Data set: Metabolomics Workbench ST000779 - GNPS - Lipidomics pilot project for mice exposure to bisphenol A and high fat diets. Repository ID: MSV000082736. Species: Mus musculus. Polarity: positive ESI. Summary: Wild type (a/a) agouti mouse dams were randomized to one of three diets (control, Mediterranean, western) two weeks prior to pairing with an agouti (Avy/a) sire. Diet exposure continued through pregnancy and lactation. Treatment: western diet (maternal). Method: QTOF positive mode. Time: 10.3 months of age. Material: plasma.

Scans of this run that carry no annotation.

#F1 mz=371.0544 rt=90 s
mass_to_charge: [116.9672,134.9771,159.0142,184.8543,195.0364,268.9447,310.9977,329.0089,336.2961,371.0541]
ab: [12.2,5.5,3.7,12.8,100.0,8.7,14.2,16.3,3.2,72.2]

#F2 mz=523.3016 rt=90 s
mass_to_charge: [146.9821,184.0737,185.0766,313.2754,459.2495,518.3229]
ab: [3.2,20.5,5.6,17.5,60.0,100.0]

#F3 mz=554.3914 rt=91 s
mass_to_charge: [184.0733,475.2224,478.3304,496.3403,518.3218,523.3582,534.2955,554.3920]
ab: [26.2,5.3,4.8,100.0,5.4,3.2,27.1,9.2]

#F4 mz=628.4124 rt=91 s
mass_to_charge: [184.0734,387.2892,409.2712,496.3374,509.2646,533.2642,552.3463,568.3397,570.3553,592.3377,592.4351,628.4079]
ab: [23.7,4.2,7.3,3.1,11.9,50.4,3.7,22.8,90.7,100.0,4.3,8.7]

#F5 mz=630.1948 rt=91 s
mass_to_charge: [184.0735,409.2714,509.2561,533.2651,552.3440,568.3370,570.3544,571.3486,572.3603,592.3405,628.3409,628.3685,628.4081,630.1920]
ab: [26.7,3.2,3.5,27.2,4.5,11.4,100.0,4.0,5.5,55.7,3.5,3.4,8.7,25.4]

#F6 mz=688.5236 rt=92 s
mass_to_charge: [133.0862,177.1115,184.0737,221.1383,503.3068,533.2664,568.3396,570.3563,572.3585,592.3386,628.4120,630.1945,671.4878,688.5222]
ab: [2.1,3.4,1.9,1.4,17.3,3.6,2.3,15.7,1.9,8.5,1.3,7.6,1.7,100.0]

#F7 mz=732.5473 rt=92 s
mass_to_charge: [177.1127,503.3066,547.3333,570.3552,592.3391,614.1819,630.1915,688.5211,732.5477]
ab: [4.6,19.3,12.0,8.3,4.7,8.7,6.7,100.0,89.4]

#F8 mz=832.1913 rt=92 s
mass_to_charge: [503.3070,547.3314,570.3569,594.1691,614.1820,638.1575,656.1679,672.2411,688.5196,732.4368,732.5485,832.1889]
ab: [12.2,14.2,4.7,4.0,11.3,5.4,7.0,4.7,61.6,3.8,100.0,72.7]

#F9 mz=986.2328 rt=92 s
mass_to_charge: [503.3036,521.1394,547.3367,614.1877,656.1722,688.5222,732.5480,792.1978,832.1901,986.2214]
ab: [3.7,3.1,5.6,4.1,15.1,26.8,44.4,100.0,56.2,20.5]

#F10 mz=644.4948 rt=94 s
mass_to_charge: [89.0609,133.0856,177.1118,184.0738,221.1397,415.2554,459.2814,504.3505,522.3541,627.4689,644.4957]
ab: [1.3,2.2,3.1,34.4,1.3,1.0,21.3,2.0,14.1,3.0,100.0]

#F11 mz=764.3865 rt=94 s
mass_to_charge: [184.0730,459.2819,570.3566,627.4684,644.3228,644.4957,764.3857]
ab: [5.3,18.7,45.1,3.4,4.1,100.0,6.8]

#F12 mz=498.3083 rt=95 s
mass_to_charge: [86.0982,104.1083,105.1113,125.0003,166.0632,184.0741,185.0771,186.0784,313.2751,315.2808,478.3320,480.3362,496.3431,496.7773]
ab: [3.3,17.6,6.5,3.1,3.8,100.0,30.7,25.4,7.3,3.9,7.1,43.1,4.5,5.2]
